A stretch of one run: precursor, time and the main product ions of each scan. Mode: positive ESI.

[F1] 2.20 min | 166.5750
strong (>30%): 84.9599 96.0881 102.9723 125.0727 125.9937 136.0557 140.1092 144.0004 154.0439 155.0561 160.0467 162.0053
medium (5-30%): 97.9907 100.0756 104.9817 111.0081 124.0863 126.0497 133.0859 145.0993 150.0904 154.0692 156.9953 164.8985

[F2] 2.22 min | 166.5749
strong (>30%): 84.9603 125.9860 143.0558 143.9947
medium (5-30%): 110.9768 120.0807 125.0654 125.9608 129.1262 134.0138 137.0585 139.9794 149.0379 150.0545 151.0113 158.0668 159.9299 163.0359 163.0676

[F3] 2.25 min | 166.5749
strong (>30%): 84.9605 116.0508 120.9809 125.9851 143.9985 158.0720 163.0696
medium (5-30%): 85.9621 109.9155 131.0731 136.9428 137.0986 139.0763 147.8727 155.0399

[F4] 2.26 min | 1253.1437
strong (>30%): 332.1419
medium (5-30%): 288.1512 314.1319 333.1447
weak (<5%): 203.0657 204.0728 245.1090 246.1093 268.1414 289.1544 315.1390 334.1509 922.0121

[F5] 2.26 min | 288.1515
strong (>30%): 288.1549
medium (5-30%): 111.1151 124.0799 138.9678 154.0267 159.1213 175.0635 177.0418 180.9076 188.1098 191.0603 198.0432 204.1360 205.0780 208.9636 226.0998 231.0956 244.1192 245.1141 247.1164 250.0728 260.1594 261.0637 263.0958 268.1399 269.1434 269.8852 285.8051

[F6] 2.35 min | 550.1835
strong (>30%): 243.0563 356.1391 374.1521 526.9927 550.1827
medium (5-30%): 115.9609 215.0247 244.0611 287.0025 357.1469 375.1581 451.4656 451.4951 460.0841 496.9784 498.4930 507.5087 509.9897 518.5084 527.4896 527.9910 532.1651 537.0145
weak (<5%): 136.0772 178.0112 286.1534 314.8978 525.8847

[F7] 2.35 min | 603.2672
strong (>30%): 281.1312 282.1297 603.2753
medium (5-30%): 122.8761 174.0911 225.0986 238.1113 239.1180 242.1265 251.0524 252.0801 260.1237 284.1532 299.1480 300.1474 301.1090 329.9904 332.1326 341.0878 351.0135 400.1175 443.8629 468.1994 526.4333 559.2655 567.1925 582.8749 601.2136

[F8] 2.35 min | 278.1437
strong (>30%): 120.0800
medium (5-30%): 83.0208 86.0964 115.0594 121.0903 124.0880 124.1243 128.9834 132.0751 143.0141 149.0296 156.0142 156.0787 157.0180 160.9566 166.0703 172.0221 173.0994 174.9720 208.0043 218.0660 221.9659 231.0897 234.0539 248.9308 249.0714 255.0179 258.1687

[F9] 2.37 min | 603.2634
strong (>30%): 263.1185 281.1300 603.2617
medium (5-30%): 134.1019 167.0730 173.1094 219.0913 235.1247 237.1051 241.1334 253.1078 253.1444 255.1676 258.8845 266.9020 282.1178 299.1470 299.2179 327.0360 333.1403 458.2048 475.1779 503.7745 511.0106 524.1948 534.0075 580.5482 582.2059

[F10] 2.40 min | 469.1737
strong (>30%): 169.0627
medium (5-30%): 123.0569 241.0995 469.1733
weak (<5%): 155.0839 170.0872 201.1106 203.0746 213.1048 214.9427 215.0588 221.0771 237.0983 242.1801 243.0772 255.1143 259.1277 263.0893 285.1157 302.1220 341.1014 353.1036 367.9767 369.1521 395.1741 407.1353 427.9612 467.1347

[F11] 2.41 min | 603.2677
strong (>30%): 281.1241 603.2670
medium (5-30%): 103.0597 132.9917 172.0849 197.1194 209.1075 225.1033 226.1118 235.1436 237.1037 241.1393 253.1339 264.1145 269.1284 276.9421 282.1340 301.0971 421.1630 431.1732 441.1797 448.1824 457.2768 475.1795 477.1681 505.9192 554.1874 560.2856

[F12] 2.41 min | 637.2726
strong (>30%): 130.0845 255.1129 283.1092 284.1141 323.1449 522.1871 605.2408 606.2557 637.2720
medium (5-30%): 106.0545 128.0750 137.0763 159.0507 159.0817 179.1187 180.0333 182.1185 203.0653 259.1125 268.0887 287.1193 304.0677 305.1320 313.9848 500.2433 550.1285 570.2508 607.2480

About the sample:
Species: Homo sapiens
Acquired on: maXis 4G
Preparation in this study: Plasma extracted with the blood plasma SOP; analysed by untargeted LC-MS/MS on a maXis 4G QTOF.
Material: blood plasma
Clinical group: liver cirrhosis
Project: Nobel twin study blood plasma
Tags: blood, serum, twins, NAFLD, Cirrhosis
